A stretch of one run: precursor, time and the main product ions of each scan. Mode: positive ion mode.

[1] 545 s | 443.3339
strong (>30%): 443.3353
medium (5-30%): 205.1573 308.6848
weak (<5%): 127.1102 137.0560 145.1024 149.0952 164.1585 177.1492 179.0338 205.0129 323.6519 341.0366 363.3155 377.2663 396.2614 405.7341 425.2182

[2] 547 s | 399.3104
strong (>30%): 399.3076
medium (5-30%): 95.0862 109.1032 135.0089 143.1095 144.9944 171.0936 172.1019 195.0135 211.1330 235.1858 260.1390 305.1638 333.3104 334.3293 379.3322 397.1922 397.3097

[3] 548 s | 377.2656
strong (>30%): 377.2663
medium (5-30%): 195.1247 248.1463 357.2721 375.2834
weak (<5%): 91.0391 107.0862 126.0294 144.9884 185.1633 197.0869 281.0578 285.2436 306.2481 341.1756 351.1296 357.1044 374.7571

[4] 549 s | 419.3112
strong (>30%): 419.3096
medium (5-30%): 86.9099 91.0550 123.0511 134.0574 155.0079 171.7975 172.9446 177.1649 196.1559 207.1237 239.0781 246.8645 317.1864 337.2011 391.1195 397.2167 415.2695

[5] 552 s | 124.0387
strong (>30%): 124.0382
medium (5-30%): 97.0664

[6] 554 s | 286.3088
strong (>30%): 284.3273 286.3105
medium (5-30%): 85.1014 171.0283 173.1197 177.0537 195.1125 198.1368 199.8930 220.9284 228.9746 242.1711 243.2377 252.0876 267.2487 271.2238 284.7290
weak (<5%): 179.9090

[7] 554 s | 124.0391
strong (>30%): 124.0392
weak (<5%): 120.9742

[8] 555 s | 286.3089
strong (>30%): 286.3095
medium (5-30%): 113.0595 135.1202 193.0949 247.1785 253.1590 275.2616 284.3317
weak (<5%): 85.1027 154.1002 161.0332 163.0440 194.9981 239.0160 247.1441

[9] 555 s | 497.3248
strong (>30%): 155.0072 229.0453 497.3264
medium (5-30%): 97.1020 98.9842 141.0154 172.1185 173.0305 320.3360 395.1885 423.2824 457.3924 469.2692 471.1162 480.2736 494.3983 495.3069 495.3417

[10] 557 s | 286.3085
strong (>30%): 286.3080
medium (5-30%): 83.0865 95.0911 99.1177 112.9876 131.0032 151.0697 183.1721 191.1028 242.9665 277.1469 284.3334
weak (<5%): 82.9447 113.0594 238.2209 244.2584 258.2478 284.2918

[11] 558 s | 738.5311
strong (>30%): 126.0216 462.2642 480.2753 481.2845 498.2878
medium (5-30%): 147.1144 184.0731 299.2067 314.1433 332.1852 337.2414 355.2597 356.2627 447.7562 482.2706 500.2814 735.5059 736.1471

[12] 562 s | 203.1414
strong (>30%): 165.1211 171.1239 174.1319 180.1248 198.1386
medium (5-30%): 111.0766 121.1607 125.0703 147.1132 156.1132 158.9829 162.1153 167.0377 183.0703 189.1396 191.0683 197.1346 203.1402

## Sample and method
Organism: Mus musculus
MS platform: maXis
Preparation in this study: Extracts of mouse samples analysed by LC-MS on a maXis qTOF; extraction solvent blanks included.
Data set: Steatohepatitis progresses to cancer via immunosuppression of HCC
